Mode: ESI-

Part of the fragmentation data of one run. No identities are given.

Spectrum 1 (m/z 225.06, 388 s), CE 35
**major (> 25 %)** 178.89

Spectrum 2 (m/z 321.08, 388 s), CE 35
**major (> 25 %)** 175.00; 302.89
**minor (≤ 25 %)** 210.93; 274.79; 278.94; 304.02

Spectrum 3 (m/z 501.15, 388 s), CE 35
**major (> 25 %)** 320.94
**minor (≤ 25 %)** 302.94; 481.75

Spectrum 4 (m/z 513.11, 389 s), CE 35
**major (> 25 %)** 290.07; 320.91; 494.80
**minor (≤ 25 %)** 235.94; 291.19; 302.84; 341.08; 379.84; 394.87; 406.52; 407.83; 410.00; 423.87; 424.92; 465.35; 466.88; 467.97; 468.79; 469.66; 493.90

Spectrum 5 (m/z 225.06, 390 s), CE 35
**major (> 25 %)** 178.95

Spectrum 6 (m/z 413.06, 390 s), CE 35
**major (> 25 %)** 220.86; 394.72
**minor (≤ 25 %)** 148.73; 172.91; 205.03; 321.91; 393.96

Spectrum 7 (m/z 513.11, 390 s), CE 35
**major (> 25 %)** 290.05; 320.90; 494.60
**minor (≤ 25 %)** 170.93; 191.02; 272.55; 290.97; 302.91; 304.06; 305.97; 306.88; 321.93; 323.98; 341.02; 377.38; 377.98; 378.96; 413.73; 414.85; 415.89; 423.13; 424.02; 425.72; 467.86; 469.88; 475.90; 479.84; 492.97

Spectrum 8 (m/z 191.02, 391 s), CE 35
**major (> 25 %)** 110.95; 172.82
**minor (≤ 25 %)** 112.00

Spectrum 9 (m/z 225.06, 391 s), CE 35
**major (> 25 %)** 178.88

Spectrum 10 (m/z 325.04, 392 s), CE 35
**major (> 25 %)** 132.97
**minor (≤ 25 %)** 114.94; 211.17; 212.92; 223.08; 279.90; 280.89; 305.80; 306.79; 308.12

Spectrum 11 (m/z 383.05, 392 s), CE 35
**major (> 25 %)** 190.94

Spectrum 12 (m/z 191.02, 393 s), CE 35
**major (> 25 %)** 110.87
**minor (≤ 25 %)** 111.86; 172.94

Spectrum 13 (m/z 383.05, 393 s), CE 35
**major (> 25 %)** 190.96

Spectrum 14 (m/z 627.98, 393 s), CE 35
**major (> 25 %)** 435.78; 514.14
**minor (≤ 25 %)** 393.18; 495.17; 513.11; 611.02

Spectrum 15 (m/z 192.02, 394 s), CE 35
**major (> 25 %)** 110.92
**minor (≤ 25 %)** 111.90; 172.84

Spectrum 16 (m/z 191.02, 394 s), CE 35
**major (> 25 %)** 110.87
**minor (≤ 25 %)** 111.87; 172.87

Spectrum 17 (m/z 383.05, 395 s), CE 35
**major (> 25 %)** 190.94

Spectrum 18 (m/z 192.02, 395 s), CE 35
**major (> 25 %)** 110.86
**minor (≤ 25 %)** 111.87; 172.96

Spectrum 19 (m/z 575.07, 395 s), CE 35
**major (> 25 %)** 529.90
**minor (≤ 25 %)** 190.93; 232.06; 271.92; 305.92; 381.84; 417.93; 435.61; 452.10; 475.05; 475.95; 483.35; 491.17; 494.09; 502.22; 508.21; 512.00; 512.99; 514.97; 529.29; 531.04; 541.05; 542.11; 555.32; 556.21; 557.14; 557.99

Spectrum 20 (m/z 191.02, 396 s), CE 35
**major (> 25 %)** 110.91
**minor (≤ 25 %)** 111.94; 172.84

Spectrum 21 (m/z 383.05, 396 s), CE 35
**major (> 25 %)** 190.94

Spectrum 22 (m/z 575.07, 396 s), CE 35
**major (> 25 %)** 435.71; 530.02
**minor (≤ 25 %)** 191.03; 266.11; 302.04; 333.86; 339.10; 381.90; 384.76; 436.63; 437.79; 454.07; 469.98; 475.04; 476.07; 476.74; 503.13; 529.35; 531.05; 540.28; 541.86; 554.83; 556.12; 558.01

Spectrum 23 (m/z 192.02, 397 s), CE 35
**major (> 25 %)** 110.90
**minor (≤ 25 %)** 111.96; 172.96

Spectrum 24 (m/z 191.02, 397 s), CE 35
**major (> 25 %)** 110.93
**minor (≤ 25 %)** 111.88; 172.90

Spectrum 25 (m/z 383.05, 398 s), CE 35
**major (> 25 %)** 190.91

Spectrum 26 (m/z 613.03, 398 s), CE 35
**major (> 25 %)** 420.83

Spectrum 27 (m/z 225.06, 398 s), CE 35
**major (> 25 %)** 178.91

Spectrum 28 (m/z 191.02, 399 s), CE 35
**major (> 25 %)** 110.91
**minor (≤ 25 %)** 111.99; 172.92

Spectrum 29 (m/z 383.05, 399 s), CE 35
**major (> 25 %)** 190.99

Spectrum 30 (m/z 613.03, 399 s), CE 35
**major (> 25 %)** 420.79

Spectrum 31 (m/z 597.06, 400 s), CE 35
**major (> 25 %)** 405.02

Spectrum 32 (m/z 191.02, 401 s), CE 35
**major (> 25 %)** 110.88
**minor (≤ 25 %)** 111.95; 172.98

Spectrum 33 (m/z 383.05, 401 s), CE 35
**major (> 25 %)** 190.94

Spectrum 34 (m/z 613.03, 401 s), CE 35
**major (> 25 %)** 420.89
**minor (≤ 25 %)** 422.01

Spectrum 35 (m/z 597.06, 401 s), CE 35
**major (> 25 %)** 404.95

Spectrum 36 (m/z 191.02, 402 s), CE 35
**major (> 25 %)** 110.90
**minor (≤ 25 %)** 111.98; 172.82

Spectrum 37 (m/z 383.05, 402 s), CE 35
**major (> 25 %)** 190.91

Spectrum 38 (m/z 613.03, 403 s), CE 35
**major (> 25 %)** 420.85

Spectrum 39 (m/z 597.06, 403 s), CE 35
**major (> 25 %)** 404.87

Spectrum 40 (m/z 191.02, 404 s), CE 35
**major (> 25 %)** 110.88
**minor (≤ 25 %)** 111.91; 172.87

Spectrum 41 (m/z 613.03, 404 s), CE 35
**major (> 25 %)** 420.88

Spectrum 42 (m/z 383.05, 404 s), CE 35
**major (> 25 %)** 190.89
**minor (≤ 25 %)** 220.86

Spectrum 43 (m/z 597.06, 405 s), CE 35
**major (> 25 %)** 404.84

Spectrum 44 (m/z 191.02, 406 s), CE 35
**major (> 25 %)** 110.95
**minor (≤ 25 %)** 111.92; 172.94

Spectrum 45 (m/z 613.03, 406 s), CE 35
**major (> 25 %)** 420.86

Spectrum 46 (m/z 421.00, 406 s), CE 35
**major (> 25 %)** 190.95
**minor (≤ 25 %)** 316.88; 402.76

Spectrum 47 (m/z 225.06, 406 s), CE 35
**major (> 25 %)** 178.85

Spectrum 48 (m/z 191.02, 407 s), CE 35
**major (> 25 %)** 110.90
**minor (≤ 25 %)** 111.92; 172.96

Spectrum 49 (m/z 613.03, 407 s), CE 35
**major (> 25 %)** 420.90

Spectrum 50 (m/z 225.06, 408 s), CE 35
**major (> 25 %)** 178.87

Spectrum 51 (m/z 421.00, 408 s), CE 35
**major (> 25 %)** 190.91
**minor (≤ 25 %)** 316.80; 402.82
